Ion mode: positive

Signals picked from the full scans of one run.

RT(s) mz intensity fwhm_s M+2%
730 143.068 1.2e1 4 -
731 497.338 5.6e1 8 -
731 223.985 1.9e1 5 -
731 100.010 1.4e1 10 -
731 124.956 8.1e0 3 -
731 143.957 4.5e1 11 -
731 371.279 4.2e1 9 -
731 440.350 3.3e1 5 -
731 366.320 2.4e1 4 -
732 358.260 2.4e1 5 -
732 117.963 1.2e1 4 -
732 101.503 1.1e1 5 -
733 113.961 4.2e1 9 -
734 141.958 4.9e1 3 -
734 112.515 2.5e1 17 -
734 283.224 1.2e1 4 -
735 128.949 2.7e1 5 -
736 158.963 6.4e1 10 -
736 158.959 5.5e1 12 -
736 223.989 1.8e1 4 -
737 140.996 2.6e1 3 -
737 449.281 1.3e1 5 -
737 138.968 1.1e1 7 -
737 143.068 8.1e0 6 -
738 100.957 1.0e1 5 -
738 184.979 3.9e1 5 -
738 497.342 3.7e1 4 -
739 186.961 3.8e1 8 -
739 241.881 2.3e1 4 -
740 327.243 2.6e1 8 -
740 371.271 2.4e1 3 -
740 115.960 2.2e1 5 -
740 154.960 1.8e1 5 -
740 101.068 1.7e1 6 -
741 128.953 2.6e1 11 -
741 145.957 1.2e1 5 -
742 154.993 1.1e1 4 -
742 517.348 9.1e0 4 -
742 393.324 8.1e0 3 -
743 143.958 4.8e1 19 -
743 101.504 1.0e1 4 -
743 157.083 1.6e1 7 -
743 130.962 1.5e1 5 -
743 245.884 8.5e0 4 -
744 184.984 4.8e1 9 -
744 113.963 4.5e1 16 -
744 327.252 2.0e1 3 -
744 125.967 1.4e1 3 -
744 111.981 1.3e1 7 -
745 241.884 2.9e1 7 -
746 110.016 4.1e1 106 -
746 182.961 3.1e1 4 -
746 178.985 1.1e1 4 -
746 140.952 1.1e1 5 -
746 101.007 9.9e0 5 -
747 100.008 1.6e1 11 -
747 139.987 6.0e1 25 -
747 115.965 3.4e1 21 -
747 101.066 1.6e1 5 -
748 158.962 4.9e1 3 4
748 102.504 8.9e0 3 -
749 111.518 4.4e1 24 -
749 154.973 2.9e1 5 -
750 113.014 2.5e1 15 -
750 117.962 1.5e1 6 -
750 108.959 8.2e0 5 -
751 154.965 1.8e1 9 -
751 115.963 3.0e1 7 -
751 142.987 2.1e1 4 -
752 522.339 3.2e1 5 -
752 223.988 2.5e1 4 -
752 241.880 2.5e1 11 -
752 184.986 4.1e1 5 -
753 138.983 1.4e1 3 -
754 302.149 9.4e0 5 -
754 140.998 2.0e1 5 -
755 101.010 8.2e0 7 -
756 182.958 4.1e1 7 -
756 113.965 4.1e1 6 -
756 195.994 9.1e0 4 -
756 157.081 2.2e1 6 -
756 100.959 1.3e1 4 -
756 112.966 8.2e0 5 -
757 144.976 1.0e1 5 -
758 142.979 1.6e1 3 -
759 137.963 1.4e1 6 -
759 114.012 1.0e1 9 -
759 468.365 1.2e1 5 -
760 474.347 1.2e1 4 -
760 101.506 1.1e1 8 -
760 140.959 1.7e1 4 -
761 149.025 2.1e1 6 -
762 128.945 1.7e1 5 -
763 243.880 2.2e1 5 -
763 169.975 9.1e0 5 -
764 517.365 1.8e1 9 -
764 112.515 2.8e1 28 -
764 157.084 2.1e1 8 -
764 130.963 1.2e1 2 -
765 158.962 5.0e1 11 -
